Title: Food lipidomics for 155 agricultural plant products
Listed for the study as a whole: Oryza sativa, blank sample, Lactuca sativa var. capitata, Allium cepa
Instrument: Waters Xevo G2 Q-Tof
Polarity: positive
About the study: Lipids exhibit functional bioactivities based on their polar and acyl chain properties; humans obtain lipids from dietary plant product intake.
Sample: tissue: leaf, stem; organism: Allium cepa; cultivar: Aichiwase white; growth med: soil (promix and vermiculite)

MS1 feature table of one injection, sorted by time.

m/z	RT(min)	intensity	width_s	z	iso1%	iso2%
716.522	12.80	4.9e2	2	-	-	-
575.498	12.80	2.8e2	3	-	-	-
673.469	12.80	4.6e2	1	-	-	-
170.133	12.81	6.0e2	3	-	-	-
118.085	12.81	6.2e2	3	-	-	-
241.202	12.81	4.4e2	6	-	-	-
171.149	12.82	3.6e2	4	-	-	-
697.486	12.83	3.8e2	2	-	-	-
714.513	12.84	7.9e2	6	1	62	-
575.517	12.84	3.4e2	2	-	-	-
690.505	12.84	1.1e3	4	-	-	-
712.497	12.85	3.7e2	4	-	-	-
688.484	12.85	5.7e2	4	-	-	-
690.529	12.85	4.5e2	2	-	-	-
691.519	12.86	8.3e2	2	-	-	-
688.497	12.86	6.5e2	3	-	-	-
391.287	12.86	5.0e2	4	-	-	-
575.504	12.86	3.6e2	1	-	-	-
149.924	12.86	3.5e2	3	-	-	-
129.102	12.86	3.5e2	2	-	-	-
690.511	12.89	9.4e2	2	1	44	-
144.983	12.89	4.2e2	4	-	-	-
188.958	12.90	7.8e2	12	-	-	-
207.158	12.90	3.2e2	2	-	-	-
170.128	12.90	6.1e2	7	-	-	-
188.952	12.90	5.8e2	3	-	-	-
190.963	12.91	5.2e2	4	-	-	-
241.203	12.91	3.2e2	3	-	-	-
717.531	12.91	3.0e2	1	-	-	-
170.134	12.91	7.3e2	2	-	-	-
792.573	12.91	4.6e2	3	-	-	-
200.055	12.93	3.7e2	3	-	-	-
792.547	12.94	4.0e2	2	-	-	-
690.501	12.95	8.3e2	3	-	-	-
118.087	12.95	5.7e2	6	-	-	-
575.507	12.95	4.0e2	2	-	-	-
167.012	12.95	2.8e2	3	-	-	-
782.575	12.96	3.3e2	4	1	48	-
714.535	12.97	3.4e2	3	-	-	-
144.981	12.97	4.1e2	4	-	-	-
147.933	12.98	7.9e2	4	-	-	-
186.043	12.98	8.0e2	5	-	-	-
200.062	12.98	3.5e2	2	-	-	-
782.559	12.98	4.7e2	2	-	-	-
228.933	12.98	3.1e2	2	-	-	-
690.508	12.99	5.9e2	3	-	-	-
714.503	12.99	5.3e2	5	-	-	-
200.058	13.01	4.0e2	3	-	-	-
207.153	13.01	3.0e2	2	-	-	-
149.937	13.02	4.6e2	3	-	-	-
241.204	13.02	3.4e2	2	-	-	-
190.955	13.04	5.9e2	2	-	-	-
190.960	13.07	5.8e2	2	-	-	-
118.082	13.07	4.6e2	2	-	-	-
690.507	13.08	4.6e2	2	-	-	-
167.014	13.08	4.2e2	2	-	-	-
217.106	13.10	2.8e2	2	-	-	-
129.103	13.11	3.5e2	2	-	-	-
171.146	13.11	3.2e2	3	-	-	-
170.126	13.12	4.0e2	1	-	-	-
111.090	13.12	3.7e2	2	-	-	-
129.100	13.12	3.3e2	3	-	-	-
714.503	13.13	3.1e2	4	-	-	-
118.085	13.13	6.1e2	2	-	-	-
170.131	13.14	4.4e2	2	-	-	-
190.957	13.14	5.0e2	2	-	-	-
147.932	13.16	8.2e2	6	-	-	-
207.161	13.17	2.7e2	2	-	-	-
170.125	13.18	1.1e3	2	-	-	-
170.129	13.19	4.8e2	5	-	-	-
149.931	13.22	9.8e2	14	-	-	-
197.002	13.24	4.0e2	3	-	-	-
188.957	13.24	4.7e2	6	-	-	-
155.969	13.25	4.5e2	2	-	-	-
129.103	13.25	3.0e2	3	-	-	-
118.086	13.25	7.7e2	2	-	-	-
105.954	13.26	3.4e2	1	-	-	-
155.975	13.26	2.8e2	2	-	-	-
170.130	13.29	3.4e2	2	-	-	-
105.949	13.30	4.2e2	3	-	-	-
190.959	13.31	5.6e2	3	-	-	-
170.133	13.35	3.8e2	2	-	-	-
149.928	13.36	7.3e2	3	-	-	-
194.107	13.37	4.2e2	1	-	-	-
164.015	13.37	3.2e2	2	-	-	-
690.515	13.37	2.9e2	2	-	-	-
171.152	13.37	2.8e2	2	-	-	-
188.960	13.39	5.8e2	3	-	-	-
105.956	13.39	3.7e2	2	-	-	-
195.124	13.40	3.1e2	1	-	-	-
149.022	13.41	2.9e2	2	-	-	-
105.952	13.41	2.8e2	2	-	-	-
197.003	13.42	2.9e2	3	-	-	-
190.956	13.42	6.7e2	7	-	-	-
188.957	13.44	1.1e3	3	-	-	-
170.130	13.44	4.7e2	4	-	-	-
155.979	13.44	2.9e2	2	-	-	-
103.956	13.44	7.2e2	8	-	-	-
145.983	13.44	5.1e2	1	-	-	-
196.999	13.47	3.8e2	2	-	-	-
258.122	13.48	3.8e2	2	-	-	-
171.150	13.48	2.9e2	5	-	-	-
146.981	13.48	1.6e3	26	-	-	-
149.922	13.48	2.9e2	1	-	-	-
190.962	13.49	7.1e2	2	-	-	-
105.955	13.50	3.5e2	2	-	-	-
118.087	13.51	6.0e2	7	-	-	-
197.003	13.51	4.4e2	3	-	-	-
170.127	13.53	4.2e2	2	-	-	-
129.101	13.53	3.4e2	2	-	-	-
690.506	13.53	2.8e2	2	-	-	-
149.933	13.54	9.3e2	3	-	-	-
190.957	13.54	6.0e2	7	-	-	-
188.961	13.54	5.8e2	4	-	-	-
105.958	13.54	3.6e2	1	-	-	-
149.023	13.54	2.9e2	2	-	-	-
186.048	13.54	3.2e2	2	-	-	-
103.957	13.57	6.0e2	10	-	-	-
147.932	13.58	1.2e3	2	-	-	-
105.955	13.58	2.7e2	2	-	-	-
196.999	13.60	4.3e2	3	-	-	-
105.953	13.61	3.9e2	1	-	-	-
690.512	13.62	2.9e2	3	-	-	-
118.085	13.66	5.2e2	2	-	-	-
171.147	13.67	4.5e2	4	-	-	-
105.957	13.67	2.7e2	2	-	-	-
147.932	13.68	1.1e3	2	-	-	-
318.146	13.68	3.1e2	2	-	-	-
118.090	13.68	3.5e2	4	-	-	-
170.128	13.71	4.6e2	2	-	-	-
196.998	13.73	3.6e2	2	-	-	-
105.953	13.73	3.8e2	3	-	-	-
188.961	13.80	8.1e2	2	-	-	-
197.004	13.80	4.2e2	2	-	-	-
147.936	13.82	6.0e2	2	-	-	-
170.130	13.84	6.7e2	3	-	-	-
147.932	13.84	8.1e2	7	-	-	-
190.959	13.85	7.2e2	7	-	-	-
279.093	13.88	5.1e2	2	-	-	-
118.089	13.88	3.6e2	3	-	-	-
105.953	13.88	3.4e2	3	-	-	-
207.160	13.89	3.8e2	2	-	-	-
103.958	13.90	5.4e2	3	-	-	-
118.086	13.91	5.9e2	2	-	-	-
149.018	13.92	4.4e2	2	-	-	-
171.143	13.93	5.6e2	2	-	-	-
169.087	13.93	2.9e2	2	-	-	-
155.975	13.94	3.2e2	2	-	-	-
147.932	13.94	1.0e3	5	-	-	-
188.959	13.95	7.2e2	3	-	-	-
170.127	13.96	9.6e2	2	-	-	-
190.955	13.97	4.8e2	5	-	-	-
171.148	13.97	3.9e2	2	-	-	-
171.153	13.97	3.6e2	2	-	-	-
155.975	14.01	4.8e2	3	-	-	-
146.982	14.01	1.1e3	10	-	-	-
197.001	14.02	2.7e2	4	-	-	-
182.988	14.02	3.5e2	3	-	-	-
118.085	14.04	5.9e2	5	-	-	-
171.151	14.06	4.6e2	2	-	-	-
103.954	14.06	3.5e2	3	-	-	-
147.933	14.07	7.3e2	14	-	-	-
188.955	14.08	5.6e2	3	-	-	-
149.023	14.08	4.1e2	2	-	-	-
196.997	14.10	2.9e2	2	-	-	-
170.129	14.11	5.0e2	5	-	-	-
188.959	14.12	5.5e2	3	-	-	-
129.102	14.13	3.9e2	2	-	-	-
146.981	14.14	1.0e3	10	-	-	-
103.956	14.14	3.5e2	4	-	-	-
171.152	14.15	2.9e2	3	-	-	-
118.086	14.16	6.4e2	2	-	-	-
190.960	14.16	5.6e2	4	-	-	-
170.133	14.16	2.9e2	2	-	-	-
183.097	14.19	3.0e2	1	-	-	-
171.150	14.20	2.8e2	5	-	-	-
182.992	14.20	2.7e2	2	-	-	-
190.957	14.22	8.0e2	7	-	-	-
215.029	14.22	3.1e2	2	-	-	-
197.006	14.22	2.8e2	1	-	-	-
103.959	14.23	3.0e2	4	-	-	-
170.122	14.24	5.6e2	2	1	15	-
149.024	14.24	3.0e2	2	-	-	-
171.145	14.25	5.2e2	1	-	-	-
197.003	14.25	4.3e2	2	-	-	-
188.961	14.27	5.6e2	5	-	-	-
171.156	14.28	3.0e2	3	-	-	-
147.932	14.28	1.1e3	5	-	-	-
103.956	14.30	4.5e2	2	-	-	-
170.134	14.31	5.8e2	1	-	-	-
139.050	14.33	3.3e2	2	-	-	-
318.136	14.34	3.8e2	2	-	-	-
182.987	14.35	3.4e2	1	-	-	-
118.085	14.37	7.5e2	2	-	-	-
146.979	14.37	7.1e2	1	-	-	-
197.001	14.37	3.8e2	2	-	-	-
103.959	14.38	3.7e2	3	-	-	-
118.094	14.39	5.0e2	3	-	-	-
146.978	14.40	4.2e2	2	-	-	-
118.088	14.41	3.9e2	9	-	-	-
155.974	14.41	3.0e2	4	-	-	-
171.152	14.41	2.9e2	4	-	-	-
241.203	14.44	4.9e2	2	-	-	-
170.129	14.45	5.6e2	8	-	-	-
190.955	14.47	6.1e2	1	-	-	-
